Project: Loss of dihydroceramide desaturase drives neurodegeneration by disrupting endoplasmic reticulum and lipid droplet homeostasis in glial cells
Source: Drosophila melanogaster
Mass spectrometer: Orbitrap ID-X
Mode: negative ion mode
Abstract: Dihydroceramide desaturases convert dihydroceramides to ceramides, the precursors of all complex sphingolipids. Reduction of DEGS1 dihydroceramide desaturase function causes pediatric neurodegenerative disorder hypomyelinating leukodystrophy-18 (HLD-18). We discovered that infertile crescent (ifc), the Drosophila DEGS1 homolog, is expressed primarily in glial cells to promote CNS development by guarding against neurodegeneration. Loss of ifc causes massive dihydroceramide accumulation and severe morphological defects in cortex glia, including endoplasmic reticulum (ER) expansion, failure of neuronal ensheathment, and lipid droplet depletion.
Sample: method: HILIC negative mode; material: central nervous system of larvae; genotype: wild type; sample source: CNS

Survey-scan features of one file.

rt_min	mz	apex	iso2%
3.72	125.900	6.1e3	-
3.72	75.009	6.0e3	-
3.72	143.035	5.9e3	-
3.72	114.056	5.7e3	-
3.72	115.040	3.7e3	-
3.72	105.046	3.7e3	-
3.72	143.071	3.5e3	-
3.72	99.045	3.4e3	-
3.72	269.249	3.4e3	-
3.72	159.066	3.3e3	-
3.72	125.001	3.2e3	-
3.72	112.040	3.1e3	-
3.72	136.040	2.6e3	-
3.72	156.056	2.6e3	-
3.72	109.942	2.4e3	-
3.72	160.051	2.4e3	-
3.72	150.067	2.3e3	-
3.72	72.993	2.2e3	-
3.72	117.056	2.2e3	-
3.72	217.108	1.9e3	-
3.75	255.229	1.7e4	-
3.75	126.903	1.3e4	-
3.75	80.965	1.2e4	-
3.75	118.041	5.2e3	-
3.75	154.947	5.2e3	-
3.75	172.957	5.1e3	-
3.75	171.139	4.6e3	-
3.75	112.004	4.5e3	-
3.75	130.051	4.5e3	-
3.75	171.103	4.1e3	-
3.75	111.009	3.9e3	-
3.75	148.051	3.7e3	-
3.75	71.014	3.3e3	-
3.75	139.015	3.0e3	-
3.75	229.072	2.4e3	-
3.75	336.327	2.4e3	-
3.75	155.071	2.2e3	-
3.75	86.025	2.2e3	-
3.75	134.072	2.2e3	-
3.75	164.046	2.1e3	-
3.75	108.045	1.9e3	-
3.78	130.085	2.4e4	-
3.78	112.984	1.2e4	-
3.78	148.040	7.7e3	-
3.78	99.009	7.5e3	-
3.78	68.013	6.9e3	-
3.78	131.090	6.5e3	-
3.78	102.056	4.7e3	-
3.78	108.020	4.6e3	-
3.78	236.005	4.1e3	-
3.78	129.018	3.5e3	-
3.78	295.807	2.9e3	-
3.78	94.030	2.9e3	-
3.78	165.040	2.8e3	-
3.78	77.014	2.4e3	-
3.78	127.897	2.3e3	-
3.78	103.004	2.2e3	-
3.78	96.985	2.2e3	-
3.78	216.015	2.1e3	-
3.78	126.019	2.0e3	-
3.78	199.097	1.8e3	-
3.81	129.019	2.3e4	-
3.81	76.970	1.7e4	-
3.81	137.940	7.3e3	-
3.81	132.929	6.9e3	-
3.81	173.494	6.1e3	-
3.81	125.035	5.9e3	-
3.81	132.020	5.8e3	-
3.81	154.026	5.7e3	-
3.81	143.108	4.3e3	-
3.81	253.087	3.9e3	-
3.81	76.969	3.9e3	-
3.81	142.041	3.8e3	-
3.81	132.057	3.6e3	-
3.81	215.092	3.3e3	-
3.81	123.056	3.0e3	-
3.81	104.025	2.6e3	-
3.81	157.087	2.6e3	-
3.81	134.061	2.5e3	-
3.81	74.991	2.4e3	-
3.81	82.041	2.3e3	-
3.81	100.040	2.3e3	-
3.84	135.029	8.6e3	-
3.84	142.051	6.9e3	-
3.84	120.057	6.0e3	-
3.84	73.029	5.8e3	-
3.84	109.041	5.0e3	-
3.84	181.052	4.3e3	-
3.84	139.051	4.3e3	-
3.84	101.061	4.2e3	-
3.84	259.130	4.0e3	-
3.84	131.035	4.0e3	-
3.84	150.056	3.3e3	-
3.84	71.014	3.3e3	-
3.84	161.047	2.5e3	-
3.84	158.082	2.3e3	-
3.84	146.036	2.2e3	-
3.84	109.942	2.1e3	-
3.84	86.025	2.1e3	-
3.87	157.052	1.4e4	-
3.87	136.051	5.7e3	-
3.87	162.031	5.1e3	-
3.87	144.057	4.2e3	-
3.87	132.030	3.6e3	-
3.87	191.056	3.3e3	-
3.87	127.051	2.8e3	-
3.87	113.024	2.2e3	-
3.87	122.025	2.1e3	-
3.87	151.051	2.0e3	-
3.87	165.067	1.9e3	-
3.90	130.051	4.4e3	-
3.90	85.004	4.3e3	-
3.90	112.004	3.9e3	-
3.90	93.035	3.6e3	-
3.90	111.009	3.6e3	-
3.90	124.040	3.2e3	-
3.90	115.040	3.2e3	-
3.90	99.045	3.0e3	-
3.90	162.067	2.7e3	-
3.90	185.082	2.5e3	-
3.90	117.046	2.5e3	-
3.90	243.087	2.2e3	-
3.90	84.020	2.1e3	-
3.93	97.040	6.0e3	-
3.93	148.051	4.2e3	-
3.93	135.056	2.9e3	-
3.93	110.940	2.8e3	-
3.93	94.030	2.8e3	-
3.93	181.014	2.5e3	-
3.93	243.124	1.8e3	-
3.96	155.046	5.3e3	-
3.96	137.035	4.7e3	-
3.96	129.056	4.7e3	-
3.96	162.031	4.0e3	-
3.96	131.061	1.9e3	-
4.00	116.928	2.5e4	-
4.00	101.024	6.4e3	-
4.00	173.082	4.2e3	-
4.00	93.019	3.5e3	-
4.00	101.061	3.5e3	-
4.00	146.046	3.5e3	-
4.00	208.935	3.3e3	-
4.00	144.975	2.7e3	-
4.00	132.030	2.7e3	-
4.00	117.928	2.4e3	-
4.00	115.051	2.4e3	-
4.00	103.015	1.9e3	-
4.03	136.040	3.0e3	-
4.03	129.092	2.6e3	-
4.03	165.030	2.1e3	-
4.03	143.071	2.1e3	-
4.06	283.259	1.2e4	-
4.06	173.082	9.7e3	-
4.06	154.026	5.4e3	-
4.06	110.025	4.6e3	-
4.06	181.014	4.6e3	-
4.06	99.926	3.8e3	-
4.06	81.046	2.9e3	-
4.06	185.082	2.6e3	-
4.06	122.025	2.3e3	-
4.09	166.052	2.2e4	-
4.09	147.030	1.7e4	-
4.09	159.031	5.9e3	-
4.09	93.035	4.8e3	-
4.09	112.040	3.1e3	-
4.09	215.056	2.7e3	-
4.09	173.045	2.6e3	-
4.09	266.090	2.3e3	-
4.09	156.056	2.2e3	-
4.09	174.017	2.2e3	-
4.09	87.003	2.1e3	-
4.09	298.914	2.0e3	-
4.09	137.024	1.8e3	-
4.12	148.043	6.8e3	-
4.12	118.041	4.1e3	-
4.12	105.046	3.6e3	-
4.12	144.020	3.1e3	-
4.12	122.036	3.0e3	-
4.12	153.030	2.7e3	-
4.12	144.045	2.1e3	-
4.15	167.020	4.3e3	-
4.15	74.991	2.6e3	-
4.15	120.020	2.1e3	-
4.15	150.056	2.0e3	-
4.15	99.045	1.8e3	-
4.18	148.044	2.4e4	-
4.18	148.040	7.9e3	-
4.18	128.034	7.7e3	-
4.18	179.056	5.9e3	-
4.18	336.899	5.8e3	-
4.18	168.050	5.6e3	-
4.18	75.009	4.6e3	-
4.18	99.926	4.5e3	-
4.18	155.046	4.2e3	-
4.18	245.114	2.7e3	-
4.18	195.906	2.5e3	-
4.18	176.046	2.4e3	-
4.21	74.025	2.3e4	-
4.21	112.984	9.6e3	-
4.21	167.058	6.4e3	-
4.21	171.067	5.2e3	-
4.21	164.072	3.8e3	-
4.21	108.020	3.7e3	-
4.21	112.004	3.4e3	-
4.21	124.040	3.3e3	-
4.21	156.946	2.6e3	-
4.21	107.050	2.0e3	-
4.24	136.051	5.1e3	-
4.24	85.004	3.4e3	-
4.24	164.046	2.5e3	-
4.27	96.977	1.1e4	-
4.27	125.035	4.7e3	-
4.27	111.056	3.8e3	-
4.27	127.051	2.9e3	-
4.27	165.030	2.9e3	-
4.27	117.030	2.6e3	-
4.27	132.030	2.5e3	-
4.27	96.985	2.5e3	-
4.27	156.056	2.4e3	-
4.27	209.030	2.3e3	-
4.27	86.025	2.1e3	-
4.27	92.033	2.0e3	-
4.31	114.936	2.4e4	-
4.31	98.025	2.1e4	-
4.31	195.048	1.8e4	-
4.31	196.054	7.6e3	-
4.31	311.169	5.4e3	-
4.31	174.017	5.2e3	-
4.31	142.051	5.0e3	-
4.31	243.062	4.0e3	-
4.31	98.967	3.3e3	-
4.31	299.025	3.1e3	-
4.31	235.073	2.3e3	-
4.31	99.045	2.2e3	-
4.31	111.009	2.1e3	-
4.31	377.002	1.9e3	-
4.31	199.001	1.9e3	-
4.34	74.025	2.4e4	-
4.34	191.020	7.7e3	-
4.34	117.019	5.9e3	-
4.34	92.022	5.6e3	-
4.34	137.035	4.3e3	-
4.34	103.004	4.1e3	-
4.34	171.103	3.6e3	-
4.34	132.056	3.3e3	-
4.34	110.036	3.1e3	-
4.34	237.092	2.7e3	-
4.34	71.014	2.5e3	-
4.37	68.014	2.1e4	-
4.37	175.025	6.6e3	-
4.37	143.035	4.7e3	-
4.37	131.046	3.6e3	-
4.37	91.040	3.4e3	-
4.37	280.132	2.7e3	-
4.37	143.071	2.5e3	-
4.37	100.040	2.2e3	-
4.40	95.025	9.1e3	-
4.40	154.026	4.5e3	-
4.40	93.019	3.8e3	-
4.40	203.078	3.0e3	-
4.43	194.906	1.7e4	-
4.43	116.050	4.9e3	-
4.43	225.064	4.7e3	-
4.43	127.051	3.5e3	-
4.43	117.928	3.5e3	-
4.43	81.046	3.3e3	-
4.43	146.036	2.5e3	-
4.43	129.039	2.2e3	-
4.43	414.171	1.9e3	-
4.43	129.092	1.9e3	-
4.43	185.082	1.9e3	-
4.46	83.024	1.0e4	-
4.46	132.929	6.8e3	-
4.46	110.025	4.5e3	-
4.46	166.051	4.2e3	-
4.46	146.046	2.7e3	-
4.46	93.035	2.7e3	-
4.49	114.936	2.2e4	-
4.49	116.927	9.2e3	-
4.49	99.019	8.2e3	-
4.49	141.030	4.9e3	-
4.49	135.045	4.6e3	-
4.49	118.041	4.6e3	-
4.49	272.883	3.6e3	-
4.49	144.020	3.3e3	-
4.49	94.030	3.0e3	-
4.49	134.036	2.9e3	-
4.49	150.056	2.3e3	-
4.49	165.040	2.2e3	-
4.49	110.940	2.2e3	-
4.52	112.984	9.3e3	-
4.52	99.926	8.1e3	-
4.52	87.045	4.9e3	-
4.52	129.056	3.8e3	-
4.52	228.052	3.2e3	-
4.52	122.036	3.1e3	-
4.52	132.056	2.9e3	-
4.52	194.903	2.6e3	-
4.52	153.030	2.3e3	-
4.52	119.035	1.9e3	-
4.55	133.041	6.2e3	-
4.55	142.051	6.1e3	-
4.55	102.020	5.0e3	-
4.55	162.031	3.6e3	-
4.55	115.040	3.4e3	-
4.55	321.049	2.7e3	-
4.55	115.003	2.7e3	-
4.55	96.985	2.2e3	-
4.55	100.004	1.9e3	-
4.55	107.050	1.9e3	-
4.58	132.020	5.8e3	-
4.58	173.495	5.6e3	-
4.58	68.013	5.1e3	-
4.58	165.040	3.9e3	-
4.58	132.868	3.0e3	-
4.58	105.936	2.4e3	-
4.58	103.015	2.4e3	-
4.58	98.967	2.3e3	-
4.58	170.036	2.1e3	-
4.58	118.030	2.1e3	-
4.58	143.071	2.0e3	-
4.58	117.056	1.9e3	-
4.58	74.991	1.9e3	-
4.58	127.897	1.8e3	-
4.58	185.082	1.8e3	-
4.62	174.017	2.4e4	13
4.62	157.052	1.3e4	-
4.62	238.021	1.1e4	-
4.62	118.041	4.2e3	-
4.62	87.008	3.6e3	-
4.62	278.999	3.5e3	-
4.62	356.975	3.5e3	-
4.62	81.046	3.5e3	-
4.62	144.975	3.3e3	-
4.62	174.014	3.1e3	-
4.62	171.139	2.9e3	-
4.62	86.025	2.3e3	-
4.62	115.076	2.2e3	-
4.62	99.045	2.2e3	-
4.62	145.050	2.2e3	-
4.62	147.056	2.1e3	-
4.62	146.036	2.0e3	-
4.65	159.031	5.9e3	-
4.65	191.020	5.7e3	-
4.65	162.982	4.4e3	-
4.65	143.108	4.1e3	-
4.65	148.051	3.9e3	-
4.65	122.025	2.2e3	-
4.65	197.007	2.0e3	-
4.65	77.014	1.8e3	-
4.68	114.054	5.4e3	-
4.68	142.041	4.0e3	-
4.68	101.061	3.5e3	-
4.68	112.040	3.1e3	-
4.68	123.056	2.8e3	-
4.71	144.057	3.5e3	-
4.71	112.004	3.2e3	-
4.71	132.868	2.9e3	-
4.71	146.046	2.3e3	-
4.71	215.012	2.0e3	-
4.74	161.045	3.7e3	-
4.74	103.015	2.1e3	-
4.77	115.059	1.3e4	-
4.77	141.030	6.0e3	-
4.77	154.026	3.2e3	-
4.77	122.907	3.2e3	-
4.77	153.030	2.8e3	-
4.77	115.051	2.5e3	-
4.77	212.835	2.3e3	-
4.77	211.084	2.1e3	-
4.77	74.991	1.9e3	-
4.77	360.012	1.9e3	-
4.80	242.052	1.3e4	-
4.80	113.024	7.2e3	-
4.80	179.056	7.0e3	-
4.80	361.007	6.3e3	-
4.80	283.030	6.0e3	-
4.80	191.020	5.5e3	-
4.80	155.046	4.6e3	-
4.80	110.025	4.1e3	-
4.80	158.036	3.5e3	-
4.80	367.105	3.5e3	-
4.80	112.004	3.4e3	-
4.80	135.056	2.3e3	-
4.80	153.017	2.0e3	-
4.83	74.025	2.5e4	-
4.83	101.024	9.1e3	-
4.83	143.035	8.6e3	-
4.83	142.051	5.4e3	-
4.83	96.009	5.4e3	-
4.83	71.014	4.4e3	-
4.83	130.051	3.9e3	-
4.83	108.020	3.8e3	-
4.83	784.153	3.8e3	-
4.83	85.004	3.2e3	-
4.83	151.051	3.0e3	-
4.83	127.051	2.9e3	-
4.83	132.030	2.7e3	-
4.83	119.035	2.4e3	-
4.83	159.067	2.3e3	-
